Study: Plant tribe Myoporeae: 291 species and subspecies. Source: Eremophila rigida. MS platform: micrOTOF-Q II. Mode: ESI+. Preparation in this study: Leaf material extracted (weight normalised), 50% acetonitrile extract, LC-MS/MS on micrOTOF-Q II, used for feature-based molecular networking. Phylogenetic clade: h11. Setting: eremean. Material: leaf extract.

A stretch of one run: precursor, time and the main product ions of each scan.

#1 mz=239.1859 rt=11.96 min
67.0561	19
69.0721	7
71.0522	6
79.0535	34
81.0700	19
83.0849	15
91.0528	22
93.0698	38
95.0866	39
99.0784	11
105.0702	100
106.0718	7
107.0854	96
108.0883	15
109.1013	61
110.1040	6
119.0831	54
120.0866	6
121.1032	20
123.1192	10
133.1020	36
134.1002	6
135.0808	6
135.1137	16
145.1012	8
147.1173	89
148.1145	8
151.1346	5
159.1176	5
161.1321	30
161.1842	6
163.1458	62
164.1481	5
203.1774	28
204.1851	5

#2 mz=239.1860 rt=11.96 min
67.0565	23
69.0691	9
71.0523	8
79.0532	27
81.0706	41
83.0459	6
83.0826	16
91.0540	20
92.0632	6
93.0701	35
95.0845	59
105.0700	80
106.0747	12
107.0864	100
108.0844	14
109.1008	62
110.1027	6
117.0739	7
119.0857	44
121.1019	29
122.1076	8
123.1168	19
133.1023	21
135.1201	10
136.1199	7
137.0976	6
137.1299	6
145.1040	7
147.1153	80
148.1190	13
161.1335	25
163.1490	67
165.1296	7
173.1314	6
203.1816	40
204.1879	9

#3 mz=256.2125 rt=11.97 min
67.0555	6
69.0710	17
71.0476	9
77.0377	4
79.0542	10
81.0687	44
83.0871	6
85.0626	10
91.0563	12
93.0692	57
95.0850	51
96.0882	9
105.0701	51
106.0721	4
107.0857	100
108.0878	7
109.1022	47
110.1023	4
119.0855	17
120.0893	9
121.1003	48
122.1047	6
123.1177	16
133.1006	26
134.1035	4
135.1171	17
139.1191	5
147.1169	62
148.1178	9
149.1264	4
161.1327	21
163.1480	62
164.1548	9
177.1658	6
203.1819	37
204.1803	8

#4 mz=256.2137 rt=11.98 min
67.0528	13
69.0695	13
71.0487	5
79.0570	10
81.0692	45
83.0856	8
85.0655	9
91.0555	9
93.0693	54
95.0862	49
96.0899	5
99.0799	6
105.0705	70
106.0721	7
107.0858	100
108.0939	6
109.1015	47
110.1044	5
119.0848	43
121.1017	53
122.1126	8
123.1148	20
133.0989	33
135.1171	19
136.1245	7
147.1146	77
148.1232	12
149.1644	6
161.1310	22
162.1618	5
163.1482	69
164.1477	15
200.1520	5
203.1791	36
204.1796	14
221.1881	10

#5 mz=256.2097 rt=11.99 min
69.0696	10
71.0536	7
79.0530	10
81.0693	46
83.0847	11
85.0643	11
91.0559	15
93.0687	44
93.1187	7
95.0843	50
97.0980	8
105.0697	45
106.0732	6
107.0861	100
108.0887	12
109.1024	52
119.0866	42
121.1023	65
123.1167	33
133.0993	33
135.1187	10
147.1180	52
148.1174	8
149.1314	9
151.1468	6
159.1176	6
161.1323	24
163.1492	62
164.1519	7
165.1264	6
173.1085	7
175.1455	14
177.1635	12
203.1789	53
204.2128	7
221.1837	6

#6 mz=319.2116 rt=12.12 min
69.0690	9
83.0837	9
97.1053	8
105.0705	6
109.1040	11
111.0813	6
121.1012	7
123.1157	5
131.0862	8
133.0638	5
133.0990	5
135.1164	8
137.0593	35
138.0631	6
145.1010	6
151.0737	100
152.0791	5
159.1080	6
165.0869	6
171.0820	8
172.1004	5
173.0952	13
175.0744	6
177.0956	10
177.1202	8
177.1627	5
187.1121	7
187.1514	7
190.1008	5
191.1052	19
199.1327	7
203.1234	7
213.1176	6
217.1225	13
227.1848	6
303.2408	5

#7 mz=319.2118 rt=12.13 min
69.0680	6
71.0491	4
81.0690	16
95.0848	8
105.0737	6
107.0890	6
109.1021	19
111.0770	7
111.1258	4
119.0843	7
121.0976	5
123.1197	7
133.0689	6
135.1145	5
137.0571	39
145.1028	15
146.1093	6
151.0747	100
152.0760	18
159.0758	9
159.1197	6
172.0818	7
173.0944	8
175.0714	6
175.1504	5
177.0923	15
177.1306	6
183.1270	5
189.0919	8
191.1071	25
199.1105	4
213.1245	12
217.1205	11
275.2385	9
301.2162	5
303.2337	9

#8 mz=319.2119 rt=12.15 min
69.0671	12
81.0726	5
93.0684	8
95.0828	8
97.1148	5
105.0680	9
106.0773	5
109.0994	16
119.0842	5
121.1042	7
131.0887	9
133.0639	15
133.0948	6
135.1197	6
137.0600	43
147.1216	7
151.0760	100
152.0766	12
158.1129	6
159.0832	8
165.0869	6
171.0717	7
173.0941	9
173.1408	10
177.0944	19
185.1297	9
189.0941	12
190.1283	5
191.1044	22
191.1614	7
203.1110	8
213.1440	7
217.1214	16
275.2377	7
301.2065	10
303.2317	9

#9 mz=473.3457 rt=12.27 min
81.0696	9
95.0887	7
105.0684	6
109.1062	7
119.0925	6
123.1272	5
145.0992	16
159.1200	10
161.1328	45
162.1342	7
163.1468	16
164.1509	8
177.1251	8
181.1220	7
201.1646	100
202.1693	17
219.1734	63

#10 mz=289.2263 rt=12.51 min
69.0688	11
79.0505	6
81.0705	16
83.0558	7
93.0684	10
95.0846	7
105.0681	14
107.0886	6
108.0846	4
109.1026	8
115.0746	9
119.0837	8
121.1063	5
123.1150	6
131.0849	7
133.1024	12
135.0868	5
135.1162	7
145.1025	15
147.1129	9
159.1169	100
160.1206	12
161.1352	6
173.1328	14
185.1317	7
187.1480	6
215.1797	15
219.1493	9
233.1898	5
243.1895	6
251.8633	6

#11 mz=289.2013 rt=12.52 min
67.0555	11
79.0511	5
81.0710	13
83.0474	6
83.0895	9
93.0704	9
95.0878	23
105.0699	25
106.0760	7
107.0838	12
109.1023	19
115.0753	15
119.0866	12
120.0893	6
121.0983	11
131.0869	6
133.1064	9
138.1819	5
143.0813	6
145.0995	10
147.1461	6
149.1268	8
157.1044	8
159.1177	100
160.1196	14
171.0815	5
173.1312	35
175.1481	7
177.1572	6
185.1370	6
187.1490	6
201.1341	6
201.1709	8
215.1796	16
234.1698	6
262.7555	6

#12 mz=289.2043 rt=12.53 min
69.0710	10
79.0777	5
81.0719	19
91.0545	6
93.0689	6
95.0849	18
105.0706	19
107.0864	11
109.1057	7
115.0734	15
116.0844	6
119.0856	19
121.1015	8
123.1179	8
133.1019	12
143.0850	14
145.1025	16
147.1180	7
149.1351	9
157.1038	6
159.1184	100
160.1216	15
161.1291	9
161.1604	5
165.1648	6
173.1304	19
183.1320	7
185.1351	9
201.1440	8
213.1583	6
215.1789	18
219.1346	15
220.1510	5
243.1802	10
